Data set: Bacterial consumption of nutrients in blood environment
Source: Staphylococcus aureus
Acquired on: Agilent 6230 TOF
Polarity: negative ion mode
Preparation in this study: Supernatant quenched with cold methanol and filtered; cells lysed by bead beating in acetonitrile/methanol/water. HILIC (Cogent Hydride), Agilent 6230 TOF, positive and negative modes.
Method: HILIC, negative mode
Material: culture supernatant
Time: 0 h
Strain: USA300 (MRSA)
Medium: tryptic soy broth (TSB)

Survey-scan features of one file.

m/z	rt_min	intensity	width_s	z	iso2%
617.245	2.80	7.5e3	17	-	-
933.169	2.80	7.1e3	11	-	-
421.107	2.80	7.0e3	7	-	-
576.015	2.80	6.7e3	6	-	-
595.272	2.82	5.5e4	13	1	10
437.145	2.82	2.4e4	10	1	-
376.054	2.82	1.3e4	19	-	-
582.280	2.82	1.1e4	14	-	-
636.239	2.82	1.0e4	15	1	-
715.233	2.82	9.7e3	19	1	-
506.160	2.82	8.4e3	12	-	-
491.163	2.83	5.4e4	10	1	-
114.932	2.83	4.3e4	37	-	-
513.194	2.83	2.6e4	12	-	-
407.164	2.83	2.5e4	9	1	-
231.930	2.83	2.2e4	101	-	-
554.181	2.83	1.6e4	29	-	-
537.147	2.83	1.4e4	5	-	-
154.971	2.83	1.4e4	100	-	-
319.086	2.83	1.3e4	14	-	-
527.230	2.83	1.1e4	7	-	-
326.135	2.83	1.1e4	16	-	-
524.166	2.83	1.1e4	12	-	-
597.997	2.83	1.1e4	10	-	-
282.084	2.83	9.9e3	13	-	-
180.978	2.83	8.2e3	34	-	-
324.082	2.83	6.9e3	15	-	-
496.012	2.83	6.8e3	14	-	-
761.131	2.83	6.8e3	7	-	-
370.042	2.85	5.1e4	10	1	17
385.135	2.85	4.8e4	20	-	-
421.181	2.85	3.5e4	10	1	-
380.063	2.85	3.1e4	9	-	-
318.061	2.85	2.1e4	12	-	-
338.075	2.85	1.6e4	11	-	-
441.100	2.85	1.4e4	14	-	-
357.106	2.85	1.4e4	9	-	-
520.163	2.85	1.3e4	15	-	-
344.074	2.85	1.2e4	4	-	-
193.024	2.85	1.2e4	23	-	-
568.263	2.85	1.2e4	13	-	-
362.110	2.85	1.1e4	12	-	-
475.138	2.85	1.0e4	7	-	-
548.179	2.85	1.0e4	5	-	-
515.138	2.85	9.6e3	17	-	-
417.075	2.85	9.6e3	9	-	-
565.201	2.85	9.5e3	19	-	-
199.004	2.85	9.1e3	11	-	-
302.096	2.85	7.6e3	18	-	-
695.975	2.85	7.3e3	8	-	-
691.260	2.85	7.1e3	6	-	-
663.161	2.85	7.0e3	8	-	-
815.934	2.85	6.8e3	11	-	-
320.067	2.85	6.6e3	9	-	-
508.164	2.85	6.4e3	8	-	-
79.957	2.85	6.4e3	42	-	-
295.064	2.87	1.3e4	5	-	-
445.105	2.87	6.8e3	13	-	-
466.188	2.87	6.6e3	6	-	-
464.165	2.87	6.4e3	7	-	-
192.022	2.88	3.6e4	48	-	-
500.023	2.88	9.9e3	10	-	-
351.079	2.88	8.6e3	4	-	-
428.125	2.88	8.2e3	5	-	-
717.956	2.88	7.0e3	10	-	-
709.242	2.90	2.3e4	14	-	-
493.112	2.90	2.1e4	17	-	-
312.060	2.90	1.4e4	11	-	-
471.113	2.90	1.2e4	35	-	-
386.129	2.90	1.1e4	8	-	-
456.141	2.90	1.1e4	6	-	-
522.112	2.90	9.9e3	12	-	-
766.218	2.90	9.7e3	18	-	-
486.146	2.90	9.5e3	5	-	-
297.078	2.90	8.5e3	22	-	-
509.138	2.90	7.9e3	8	-	-
503.147	2.90	7.7e3	6	-	-
314.053	2.90	7.6e3	35	-	-
416.112	2.90	6.7e3	6	-	-
487.168	2.92	3.3e4	9	1	-
140.931	2.92	1.8e4	50	-	-
240.992	2.92	9.0e3	22	-	-
248.055	2.92	9.0e3	9	-	-
334.035	2.92	8.9e3	17	-	-
181.023	2.92	7.7e3	14	-	-
232.937	2.92	6.6e3	17	-	-
507.124	2.93	3.4e4	14	-	-
246.064	2.93	2.9e4	11	-	-
295.015	2.93	2.2e4	13	-	-
477.127	2.95	4.1e4	5	-	-
611.265	2.95	3.8e4	14	1	-
279.049	2.95	3.2e4	10	-	-
602.199	2.95	3.2e4	10	-	-
393.144	2.95	3.1e4	7	1	-
765.211	2.95	2.6e4	16	-	-
308.092	2.95	2.3e4	13	-	-
395.123	2.95	2.3e4	12	-	-
504.210	2.95	2.1e4	5	-	-
146.922	2.95	2.1e4	82	-	-
1066.927	2.95	1.8e4	70	-	-
387.138	2.95	1.3e4	13	-	-
885.169	2.95	1.3e4	16	1	-
462.172	2.95	1.1e4	18	-	-
456.845	2.95	1.1e4	33	-	-
258.055	2.95	8.3e3	14	-	-
710.250	2.95	8.2e3	17	-	-
907.149	2.95	7.9e3	16	-	-
1005.128	2.95	7.5e3	14	-	-
266.134	2.95	6.6e3	8	-	-
447.136	2.97	2.3e4	13	-	-
410.150	2.97	1.1e4	14	-	-
644.284	2.97	1.1e4	13	-	-
486.151	2.97	9.3e3	4	-	-
560.212	2.97	8.7e3	16	-	-
576.804	2.97	7.8e3	40	-	-
171.064	2.97	6.7e3	78	-	-
424.043	2.98	1.1e4	17	-	-
609.238	2.98	9.4e3	27	-	-
1021.585	2.98	8.1e3	8	-	-
462.237	2.98	8.0e3	12	-	-
409.140	3.00	3.2e4	22	-	-
423.131	3.00	2.6e4	14	-	-
787.193	3.00	2.1e4	15	1	-
408.076	3.00	1.7e4	14	-	-
244.066	3.00	1.4e4	16	-	-
689.216	3.00	1.3e4	15	1	-
526.130	3.00	1.3e4	10	-	-
479.112	3.00	1.1e4	16	-	-
200.065	3.00	1.0e4	11	-	-
350.087	3.00	9.7e3	10	-	-
323.089	3.00	7.9e3	17	-	-
591.231	3.00	6.9e3	8	-	-
502.164	3.00	6.8e3	8	-	-
573.237	3.00	6.7e3	23	-	-
411.100	3.02	2.3e4	20	-	-
83.975	3.02	1.5e4	42	-	-
371.116	3.02	1.2e4	26	-	-
416.130	3.02	8.3e3	7	-	-
914.306	3.02	8.0e3	10	-	-
809.173	3.02	7.8e3	16	-	-
252.906	3.02	7.7e3	31	-	-
627.217	3.02	7.7e3	9	-	-
164.011	3.02	6.6e3	36	-	-
142.927	3.03	2.8e4	85	-	-
496.240	3.03	1.4e4	11	-	-
564.203	3.03	1.4e4	14	-	-
580.199	3.03	1.3e4	16	-	-
181.022	3.03	9.1e3	41	-	-
801.894	3.03	6.9e3	15	-	-
418.004	3.03	6.9e3	10	-	-
1037.995	3.03	6.5e3	31	-	-
500.161	3.03	6.5e3	24	-	-
477.139	3.05	3.0e4	6	-	-
298.045	3.05	2.5e4	10	-	-
236.045	3.05	2.2e4	14	-	-
539.993	3.05	2.0e4	16	-	-
561.975	3.05	1.9e4	20	-	-
659.952	3.05	1.8e4	16	-	-
387.134	3.05	1.3e4	11	-	-
681.934	3.05	1.2e4	18	-	-
545.118	3.05	1.2e4	9	-	-
540.157	3.05	1.2e4	19	-	-
463.115	3.05	1.1e4	11	-	-
457.098	3.05	9.8e3	12	-	-
401.142	3.05	9.4e3	8	-	-
779.911	3.05	7.8e3	16	-	-
482.222	3.07	3.1e4	16	1	-
395.121	3.07	2.8e4	23	-	-
441.095	3.07	2.6e4	45	-	-
349.158	3.07	1.4e4	18	-	-
457.105	3.07	9.6e3	8	-	-
571.273	3.07	9.0e3	5	-	-
232.942	3.07	7.4e3	20	-	-
269.127	3.07	6.6e3	28	-	-
1065.925	3.08	5.0e4	68	-	-
346.073	3.08	2.5e4	16	1	-
399.150	3.08	1.7e4	11	-	-
417.114	3.08	1.3e4	11	-	-
310.095	3.08	1.2e4	15	-	-
689.088	3.08	1.0e4	15	-	-
335.072	3.08	9.0e3	11	-	-
565.222	3.08	7.7e3	7	-	-
501.131	3.08	6.9e3	16	-	-
466.224	3.10	1.7e4	7	-	-
492.216	3.10	1.6e4	10	-	-
417.121	3.10	1.5e4	10	-	-
700.192	3.10	1.5e4	22	-	-
518.198	3.10	1.4e4	18	-	-
303.086	3.10	1.4e4	36	-	-
507.230	3.10	1.2e4	11	-	-
124.997	3.10	1.2e4	43	-	-
412.028	3.10	9.8e3	22	-	-
703.916	3.10	9.3e3	19	-	-
605.209	3.10	9.2e3	14	-	-
828.396	3.10	7.9e3	18	-	-
352.092	3.10	7.7e3	7	-	-
403.141	3.10	7.0e3	8	-	-
124.954	3.12	1.4e4	100	-	-
402.000	3.12	1.3e4	21	-	-
434.143	3.12	1.1e4	18	-	-
426.133	3.12	1.0e4	7	-	-
279.073	3.13	1.2e4	8	-	-
505.175	3.13	1.0e4	4	-	-
175.982	3.13	1.0e4	43	-	-
594.165	3.13	9.6e3	7	-	-
240.991	3.13	7.8e3	22	-	-
448.082	3.13	7.5e3	8	-	-
418.137	3.13	7.1e3	11	-	-
699.188	3.15	4.5e4	22	-	-
381.114	3.15	3.3e4	25	-	-
464.000	3.15	1.7e4	21	-	-
619.193	3.15	1.3e4	11	-	-
153.867	3.15	1.2e4	33	-	-
583.957	3.15	1.1e4	21	-	-
567.185	3.15	1.1e4	37	-	-
828.232	3.15	1.1e4	24	-	-
275.064	3.15	8.5e3	6	-	-
906.457	3.15	8.3e3	17	-	-
588.250	3.15	8.1e3	16	-	-
428.156	3.15	8.0e3	11	-	-
258.055	3.15	7.4e3	7	-	-
506.167	3.15	6.8e3	11	-	-
672.186	3.15	6.4e3	5	-	-
350.099	3.17	2.2e4	14	-	-
407.163	3.17	2.2e4	13	-	-
386.083	3.17	2.0e4	5	-	-
164.956	3.17	1.1e4	54	-	-
223.045	3.17	6.5e3	22	-	-
478.171	3.18	2.1e4	13	-	-
472.169	3.18	9.4e3	29	-	-
178.025	3.18	8.0e3	10	-	-
451.131	3.18	7.1e3	9	-	-
157.009	3.18	6.4e3	46	-	-
521.209	3.20	3.0e4	15	1	-
234.988	3.20	2.9e4	95	-	-
137.967	3.20	2.1e4	50	-	-
256.061	3.20	1.6e4	5	-	-
301.138	3.20	1.4e4	20	-	-
141.923	3.20	1.4e4	96	-	-
603.244	3.20	1.2e4	10	-	-
543.222	3.20	1.0e4	17	-	-
243.056	3.20	1.0e4	22	-	-
333.095	3.20	9.9e3	16	-	-
193.025	3.20	9.8e3	29	-	-
521.955	3.20	8.8e3	18	-	-
155.864	3.20	8.5e3	33	-	-
274.885	3.20	7.4e3	37	-	-
483.204	3.20	7.3e3	13	-	-
240.997	3.20	6.7e3	8	-	-
195.049	3.22	2.3e4	29	-	-
849.339	3.22	1.8e4	16	1	-
358.177	3.22	1.8e4	7	-	-
287.122	3.22	1.7e4	27	-	-
343.128	3.22	1.6e4	29	-	-
273.055	3.22	1.2e4	17	-	-
489.267	3.22	8.7e3	14	-	-
499.204	3.22	8.6e3	8	-	-
408.169	3.22	8.2e3	15	-	-
414.159	3.22	6.9e3	8	-	-
565.228	3.22	6.7e3	6	-	-
909.467	3.22	6.6e3	24	-	-
156.924	3.22	6.6e3	28	-	-
154.927	3.23	1.9e4	30	-	-
390.128	3.23	1.7e4	18	-	-
136.972	3.23	1.7e4	48	-	-
512.108	3.23	1.1e4	10	-	-
835.320	3.23	1.1e4	24	1	-
448.160	3.23	1.1e4	11	-	-
102.956	3.23	1.1e4	30	-	-
427.089	3.23	9.1e3	16	-	-
331.142	3.23	8.9e3	17	-	-
465.118	3.23	8.5e3	16	-	-
92.927	3.23	8.5e3	26	-	-
263.076	3.23	8.4e3	14	-	-
520.126	3.23	8.4e3	11	-	-
403.134	3.23	8.0e3	8	-	-
426.143	3.23	6.6e3	6	-	-
508.207	3.23	6.5e3	7	-	-
348.167	3.25	3.5e4	22	-	-
456.169	3.25	1.3e4	8	1	92
391.126	3.25	1.3e4	20	-	-
256.060	3.25	1.2e4	6	-	-
313.112	3.25	1.2e4	24	-	-
480.164	3.25	9.2e3	12	-	-
312.187	3.25	8.1e3	32	-	-
339.106	3.25	7.2e3	10	-	-
230.157	3.25	7.1e3	12	-	-
297.142	3.25	7.1e3	13	-	-
349.092	3.27	5.6e4	21	-	-
226.039	3.27	3.1e4	13	-	-
351.089	3.27	2.9e4	24	-	-
341.109	3.27	2.1e4	51	-	-
505.184	3.27	1.3e4	13	-	-
229.042	3.27	1.2e4	10	-	-
720.324	3.27	8.4e3	18	-	-
488.184	3.27	8.0e3	14	-	-
360.122	3.27	8.0e3	17	-	-
918.445	3.27	7.7e3	11	-	-
450.153	3.27	7.4e3	16	-	-
182.028	3.27	7.3e3	45	-	-
392.156	3.27	6.6e3	13	-	-
751.362	3.28	3.3e4	15	1	17
367.133	3.28	2.4e4	13	-	-
496.178	3.28	2.3e4	17	-	-
373.126	3.28	1.9e4	14	1	-
371.123	3.28	1.7e4	10	-	-
273.117	3.28	1.6e4	18	-	-
512.197	3.28	1.5e4	14	-	-
342.160	3.28	1.4e4	20	-	-
469.201	3.28	1.1e4	18	-	-
595.212	3.28	9.6e3	17	-	-
275.074	3.28	8.0e3	9	-	-
418.148	3.28	7.7e3	8	-	-
354.128	3.28	6.7e3	8	-	-
250.058	3.30	5.7e4	13	-	-
267.128	3.30	4.7e4	20	1	-
393.118	3.30	2.7e4	21	-	-
409.121	3.30	2.0e4	10	-	-
422.146	3.30	2.0e4	16	-	-
510.175	3.30	1.7e4	11	1	-
420.162	3.30	1.7e4	8	-	-
289.071	3.30	1.6e4	8	-	-
315.115	3.30	1.6e4	13	-	-
409.212	3.30	1.5e4	17	-	-
260.088	3.30	1.5e4	20	-	-
584.165	3.30	1.3e4	13	-	-
383.119	3.30	1.1e4	17	-	-
571.496	3.30	1.1e4	21	1	-
317.108	3.30	1.0e4	16	-	-
318.104	3.30	9.4e3	18	-	-
266.073	3.30	9.0e3	9	-	-
247.056	3.30	8.9e3	15	-	-
394.146	3.30	8.0e3	16	-	-
421.157	3.30	8.0e3	9	-	-
400.159	3.30	7.1e3	29	-	-
539.231	3.30	6.4e3	10	-	-
312.060	3.32	1.8e4	9	-	-
442.162	3.32	1.6e4	16	-	-
369.139	3.32	1.6e4	11	-	-
252.057	3.32	1.6e4	13	-	-
261.065	3.32	1.0e4	6	-	-
434.205	3.32	9.4e3	9	-	-
444.169	3.32	8.1e3	10	-	-
446.209	3.32	7.9e3	9	-	-
519.195	3.32	7.9e3	28	-	-
283.082	3.32	7.5e3	16	-	-
334.145	3.32	7.5e3	6	-	-
652.302	3.32	7.1e3	17	-	-
599.233	3.32	7.1e3	23	-	-
443.175	3.32	7.0e3	17	-	-
486.183	3.33	4.0e4	15	1	-
983.994	3.33	1.8e4	96	-	-
417.143	3.33	1.5e4	7	-	-
416.146	3.33	1.4e4	9	-	-
1060.568	3.33	1.3e4	21	1	-
730.258	3.33	1.1e4	26	1	-
291.081	3.33	8.6e3	7	-	-
466.142	3.33	8.5e3	11	-	-
553.244	3.33	8.3e3	9	-	-
1021.609	3.33	7.9e3	22	2	-
776.980	3.33	7.7e3	9	-	-
438.170	3.33	7.3e3	8	-	-
798.964	3.33	6.8e3	4	-	-
559.044	3.35	3.5e4	15	1	-
415.149	3.35	2.9e4	10	-	-
264.073	3.35	2.3e4	11	-	-
568.158	3.35	1.7e4	14	-	-
573.252	3.35	1.4e4	26	-	-
349.158	3.35	1.4e4	12	-	-
679.002	3.35	1.4e4	10	-	-
617.003	3.35	1.1e4	10	-	-
477.154	3.35	8.9e3	16	-	-
806.110	3.35	8.5e3	14	-	-
657.020	3.37	1.9e4	12	-	-
688.336	3.37	1.5e4	12	-	-
667.297	3.37	9.2e3	25	1	-
623.204	3.37	7.3e3	23	-	-
614.268	3.37	6.5e3	46	-	-
686.157	3.38	5.1e4	19	1	10
507.078	3.38	2.4e4	26	-	-
537.161	3.38	1.6e4	24	-	-
1021.128	3.38	1.3e4	11	1	-
695.263	3.38	1.0e4	17	-	-
613.272	3.38	9.4e3	13	-	-
669.251	3.38	9.4e3	10	-	-
639.264	3.38	6.8e3	18	-	-
625.204	3.40	2.2e4	10	-	-
441.033	3.40	1.7e4	7	-	-
437.054	3.40	1.5e4	4	-	-
603.231	3.40	1.5e4	11	-	-
654.302	3.40	1.2e4	25	-	-
653.287	3.40	9.9e3	36	-	-
665.147	3.40	9.7e3	20	-	-
714.330	3.40	9.4e3	21	-	-
923.141	3.40	8.7e3	22	-	-
551.153	3.40	7.3e3	13	-	-
606.174	3.40	7.2e3	22	-	-
626.221	3.40	6.7e3	9	-	-
959.110	3.40	6.6e3	12	-	-
385.137	3.42	3.0e4	13	1	-
